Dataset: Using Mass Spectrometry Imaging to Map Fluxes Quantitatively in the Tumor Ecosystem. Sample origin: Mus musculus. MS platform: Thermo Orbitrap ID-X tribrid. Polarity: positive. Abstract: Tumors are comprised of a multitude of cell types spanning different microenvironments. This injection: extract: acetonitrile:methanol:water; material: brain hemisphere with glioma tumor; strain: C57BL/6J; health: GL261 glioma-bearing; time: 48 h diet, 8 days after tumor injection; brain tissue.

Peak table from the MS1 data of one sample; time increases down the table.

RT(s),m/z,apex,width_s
109,421.342,1.0e4,14
109,315.133,9.0e3,13
109,192.138,7.1e3,31
109,332.185,7.0e3,11
109,681.577,6.8e3,9
109,251.185,6.1e3,32
109,80.024,5.0e3,31
111,105.045,5.4e4,46
111,203.139,4.9e4,9
111,161.092,4.4e4,7
111,388.306,4.4e4,7
111,93.045,3.6e4,5
111,86.096,3.4e4,5
111,168.066,3.1e4,7
111,202.180,3.1e4,23
111,326.208,3.0e4,5
111,206.139,2.9e4,5
111,153.064,2.6e4,5
111,170.117,2.5e4,7
111,784.583,2.4e4,14
111,83.060,2.2e4,14
111,120.081,2.0e4,9
111,154.048,1.8e4,5
111,386.290,1.8e4,7
111,119.059,1.7e4,5
111,124.087,1.7e4,5
111,132.102,1.6e4,11
111,110.071,1.4e4,11
111,118.065,1.2e4,9
111,116.037,1.2e4,11
111,127.087,9.7e3,14
111,760.639,9.5e3,11
111,82.048,7.0e3,55
111,154.123,6.5e3,11
111,101.060,5.8e3,11
112,260.161,6.2e4,5
112,657.235,4.3e4,9
112,171.113,3.5e4,13
112,147.076,3.0e4,7
112,182.048,2.2e4,5
